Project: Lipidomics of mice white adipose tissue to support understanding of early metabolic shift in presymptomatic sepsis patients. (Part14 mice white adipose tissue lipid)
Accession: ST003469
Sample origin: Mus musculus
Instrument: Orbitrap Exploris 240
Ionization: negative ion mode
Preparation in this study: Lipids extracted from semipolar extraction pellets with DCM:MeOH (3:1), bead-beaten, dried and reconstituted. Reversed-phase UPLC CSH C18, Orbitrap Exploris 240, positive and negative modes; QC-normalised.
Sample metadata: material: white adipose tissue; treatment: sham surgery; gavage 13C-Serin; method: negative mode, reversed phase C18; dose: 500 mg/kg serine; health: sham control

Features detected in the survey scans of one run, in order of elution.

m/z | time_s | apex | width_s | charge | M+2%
670.030 | 136 | 9.3e5 | 6 | 1 | -
591.119 | 136 | 5.8e5 | 4 | 1 | 33
711.075 | 136 | 3.7e5 | 4 | - | -
610.042 | 136 | 3.0e5 | 3 | 1 | 51
599.058 | 136 | 2.5e5 | 5 | 1 | 54
816.021 | 137 | 1.2e6 | 4 | 1 | 53
710.048 | 137 | 3.2e5 | 3 | - | -
805.993 | 137 | 2.4e6 | 4 | 1 | 78
787.067 | 137 | 1.9e6 | 4 | 1 | 60
682.035 | 137 | 1.7e6 | 3 | 1 | 27
795.964 | 137 | 8.3e5 | 4 | 1 | 107
537.114 | 137 | 7.5e5 | 5 | 1 | 27
683.057 | 137 | 7.4e5 | 4 | 1 | 35
701.981 | 137 | 5.0e5 | 3 | 1 | 52
573.088 | 137 | 4.6e5 | 6 | 1 | 66
799.960 | 137 | 4.3e5 | 4 | 1 | -
600.109 | 137 | 4.0e5 | 4 | 1 | 33
700.020 | 137 | 3.2e5 | 4 | 1 | 66
1129.152 | 137 | 3.0e5 | 3 | - | -
681.096 | 137 | 2.7e5 | 3 | 1 | -
493.070 | 137 | 2.5e5 | 4 | 1 | -
759.073 | 137 | 2.2e5 | 3 | 1 | 60
493.242 | 137 | 2.2e5 | 7 | - | -
661.978 | 138 | 1.2e6 | 4 | 1 | 96
660.001 | 138 | 6.0e5 | 5 | - | -
691.953 | 138 | 4.9e5 | 3 | 1 | 93
256.955 | 138 | 4.8e5 | 7 | - | -
665.974 | 138 | 4.7e5 | 4 | 1 | -
210.950 | 138 | 4.7e5 | 6 | - | -
219.845 | 138 | 3.8e5 | 5 | - | -
221.843 | 138 | 2.9e5 | 4 | - | -
205.840 | 138 | 2.2e5 | 6 | - | -
341.049 | 138 | 2.2e5 | 3 | - | -
505.141 | 139 | 4.9e5 | 2 | - | -
607.039 | 140 | 1.9e6 | 5 | - | -
549.090 | 140 | 1.3e6 | 3 | - | -
594.014 | 140 | 8.6e5 | 3 | - | -
1053.152 | 140 | 6.6e5 | 3 | - | -
524.111 | 140 | 1.6e6 | 5 | - | -
501.087 | 141 | 1.6e6 | 5 | - | -
608.037 | 141 | 1.5e6 | 6 | - | -
533.117 | 141 | 1.3e6 | 5 | - | -
201.071 | 141 | 1.0e6 | 6 | - | -
656.020 | 142 | 9.1e5 | 3 | - | -
227.492 | 142 | 8.5e5 | 6 | - | -
551.148 | 142 | 1.8e6 | 5 | - | -
464.153 | 142 | 1.1e6 | 5 | - | -
313.078 | 142 | 1.1e6 | 6 | - | -
431.033 | 142 | 8.0e5 | 7 | - | -
304.914 | 143 | 2.1e6 | 8 | - | -
470.161 | 143 | 2.1e6 | 3 | - | -
421.226 | 143 | 2.1e6 | 3 | - | -
203.074 | 143 | 1.4e6 | 7 | - | -
339.199 | 144 | 2.1e6 | 4 | - | -
460.132 | 144 | 1.6e6 | 3 | - | -
704.395 | 144 | 1.4e6 | 3 | - | -
441.207 | 144 | 1.4e6 | 3 | - | -
444.068 | 144 | 1.3e6 | 5 | - | -
642.395 | 144 | 1.3e6 | 3 | - | -
965.195 | 144 | 1.2e6 | 3 | - | -
297.153 | 144 | 1.1e6 | 3 | - | -
265.148 | 144 | 8.8e5 | 3 | - | -
967.193 | 144 | 6.3e5 | 3 | - | -
502.085 | 144 | 5.8e5 | 7 | - | -
522.083 | 144 | 1.3e6 | 4 | - | -
398.132 | 144 | 8.7e5 | 2 | - | -
675.442 | 144 | 7.9e5 | 3 | - | -
523.081 | 144 | 7.4e5 | 3 | - | -
684.338 | 144 | 6.8e5 | 5 | - | -
521.083 | 145 | 2.2e6 | 6 | - | -
731.066 | 145 | 2.0e6 | 3 | 1 | 56
1134.220 | 145 | 4.9e5 | 3 | - | -
735.095 | 146 | 9.4e5 | 3 | - | -
443.074 | 146 | 7.4e5 | 3 | - | -
1343.201 | 146 | 6.7e5 | 2 | - | -
571.111 | 146 | 5.5e5 | 3 | - | -
677.094 | 146 | 5.3e5 | 2 | - | -
239.949 | 146 | 4.6e5 | 3 | - | -
785.092 | 146 | 2.3e6 | 3 | 1 | 39
599.059 | 146 | 1.5e6 | 4 | 1 | 42
415.092 | 146 | 9.9e5 | 4 | - | -
734.096 | 146 | 9.3e5 | 5 | - | -
1345.203 | 146 | 7.2e5 | 3 | - | -
491.090 | 146 | 4.1e5 | 3 | - | -
737.093 | 146 | 3.9e5 | 3 | - | -
577.109 | 146 | 3.8e5 | 5 | - | -
805.993 | 147 | 1.2e6 | 4 | 1 | 75
652.044 | 147 | 1.1e6 | 4 | - | -
816.022 | 147 | 1.1e6 | 3 | 1 | -
595.095 | 147 | 4.7e5 | 4 | 1 | 33
914.291 | 147 | 2.5e5 | 3 | 1 | -
525.112 | 147 | 2.2e5 | 3 | - | -
876.249 | 147 | 2.2e5 | 2 | - | -
651.103 | 148 | 1.8e6 | 5 | 1 | 33
642.015 | 148 | 1.5e6 | 4 | 1 | 60
680.057 | 148 | 1.1e6 | 5 | 1 | 35
795.963 | 148 | 5.1e5 | 4 | 1 | 98
599.008 | 148 | 4.5e5 | 6 | 1 | -
789.067 | 148 | 4.2e5 | 3 | 1 | -
656.066 | 148 | 2.1e5 | 4 | - | -
